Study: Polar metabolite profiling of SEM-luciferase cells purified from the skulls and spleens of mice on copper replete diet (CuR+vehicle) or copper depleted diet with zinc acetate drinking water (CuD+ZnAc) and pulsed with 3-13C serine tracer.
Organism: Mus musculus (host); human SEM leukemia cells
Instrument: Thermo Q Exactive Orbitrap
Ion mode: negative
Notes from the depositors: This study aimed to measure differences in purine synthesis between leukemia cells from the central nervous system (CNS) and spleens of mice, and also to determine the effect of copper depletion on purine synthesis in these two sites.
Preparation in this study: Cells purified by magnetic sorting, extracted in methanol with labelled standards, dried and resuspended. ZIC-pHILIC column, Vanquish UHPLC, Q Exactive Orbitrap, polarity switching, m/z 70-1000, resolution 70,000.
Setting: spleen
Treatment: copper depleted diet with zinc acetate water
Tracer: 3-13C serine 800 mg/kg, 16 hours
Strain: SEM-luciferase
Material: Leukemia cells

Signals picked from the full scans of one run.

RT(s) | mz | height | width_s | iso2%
133 | 167.018 | 3.9e5 | 15 | -
133 | 217.043 | 3.0e5 | 9 | -
133 | 421.018 | 2.9e5 | 10 | -
133 | 261.135 | 2.6e5 | 10 | -
134 | 277.030 | 3.0e6 | 11 | -
134 | 153.023 | 1.0e6 | 13 | -
134 | 515.982 | 5.4e5 | 9 | -
134 | 704.001 | 5.1e5 | 7 | -
134 | 166.015 | 3.7e5 | 36 | -
134 | 854.598 | 3.1e5 | 8 | -
134 | 155.072 | 2.3e5 | 10 | -
135 | 383.058 | 3.3e6 | 3 | -
135 | 126.996 | 3.1e6 | 9 | -
135 | 236.003 | 3.1e6 | 11 | -
135 | 157.052 | 3.0e6 | 8 | -
135 | 148.052 | 2.7e6 | 5 | -
135 | 133.052 | 2.7e6 | 8 | -
135 | 175.063 | 2.6e6 | 8 | -
135 | 136.052 | 2.2e6 | 8 | -
135 | 122.036 | 2.2e6 | 8 | -
135 | 198.079 | 2.0e6 | 9 | -
135 | 134.036 | 2.0e6 | 9 | -
135 | 229.987 | 2.0e6 | 10 | -
135 | 207.013 | 2.0e6 | 10 | -
135 | 108.021 | 1.9e6 | 8 | -
135 | 202.074 | 1.9e6 | 8 | -
135 | 118.041 | 1.9e6 | 9 | -
135 | 177.079 | 1.8e6 | 9 | -
135 | 138.002 | 1.8e6 | 5 | -
135 | 209.003 | 1.8e6 | 6 | -
135 | 121.041 | 1.8e6 | 13 | -
135 | 109.041 | 1.7e6 | 5 | -
135 | 279.993 | 1.7e6 | 11 | -
135 | 399.053 | 1.6e6 | 5 | -
135 | 216.090 | 1.6e6 | 9 | -
135 | 173.083 | 1.6e6 | 8 | -
135 | 130.041 | 1.5e6 | 9 | -
135 | 186.079 | 1.5e6 | 8 | -
135 | 120.057 | 1.4e6 | 5 | -
135 | 165.067 | 1.2e6 | 21 | -
135 | 166.055 | 1.2e6 | 20 | -
135 | 173.047 | 1.1e6 | 8 | -
135 | 149.036 | 1.1e6 | 11 | -
135 | 237.052 | 1.1e6 | 10 | -
135 | 179.057 | 1.0e6 | 8 | -
135 | 413.068 | 1.0e6 | 7 | -
135 | 105.046 | 9.6e5 | 9 | -
135 | 185.083 | 9.3e5 | 22 | -
135 | 133.041 | 8.7e5 | 9 | -
135 | 267.100 | 8.2e5 | 8 | -
135 | 196.063 | 8.1e5 | 8 | -
135 | 253.085 | 7.2e5 | 7 | -
135 | 124.052 | 7.1e5 | 9 | -
135 | 96.960 | 6.9e5 | 8 | -
135 | 111.020 | 6.3e5 | 15 | -
135 | 197.083 | 6.3e5 | 11 | -
135 | 237.125 | 6.1e5 | 28 | -
135 | 203.094 | 6.0e5 | 5 | -
135 | 176.036 | 5.9e5 | 13 | -
135 | 151.052 | 4.6e5 | 10 | -
135 | 179.072 | 3.4e5 | 14 | -
135 | 215.093 | 3.3e5 | 13 | -
135 | 217.109 | 3.3e5 | 8 | -
136 | 197.013 | 2.3e6 | 11 | 32
136 | 128.993 | 9.7e5 | 11 | -
136 | 125.988 | 6.1e5 | 13 | -
136 | 149.994 | 3.5e5 | 5 | -
136 | 623.983 | 3.5e5 | 13 | -
136 | 461.042 | 3.0e5 | 14 | -
138 | 423.967 | 7.3e5 | 8 | -
138 | 312.997 | 5.1e5 | 10 | -
138 | 107.062 | 3.5e5 | 16 | -
139 | 138.990 | 4.0e5 | 18 | -
139 | 172.098 | 2.9e5 | 14 | -
139 | 140.978 | 2.9e5 | 9 | -
140 | 131.072 | 3.6e5 | 26 | -
140 | 144.111 | 1.9e5 | 8 | -
141 | 213.964 | 6.0e5 | 9 | -
141 | 768.554 | 4.5e5 | 23 | -
141 | 148.988 | 4.4e5 | 11 | -
141 | 241.120 | 4.0e5 | 11 | -
141 | 194.007 | 3.1e5 | 6 | -
141 | 137.061 | 2.7e5 | 5 | -
141 | 425.963 | 2.6e5 | 9 | -
141 | 191.020 | 2.5e5 | 11 | -
142 | 364.987 | 1.4e6 | 11 | -
142 | 407.003 | 9.4e5 | 22 | -
142 | 193.992 | 5.3e5 | 21 | -
142 | 169.088 | 4.3e5 | 33 | -
142 | 277.145 | 3.5e5 | 24 | -
142 | 177.031 | 3.2e5 | 9 | -
143 | 137.025 | 8.7e5 | 15 | -
143 | 135.003 | 6.7e5 | 40 | -
143 | 112.986 | 5.9e5 | 15 | -
143 | 149.992 | 4.4e5 | 25 | -
143 | 394.008 | 3.2e5 | 9 | -
143 | 838.567 | 2.4e5 | 8 | -
143 | 745.563 | 2.2e5 | 10 | -
144 | 107.992 | 2.5e6 | 16 | -
144 | 381.982 | 2.1e6 | 10 | -
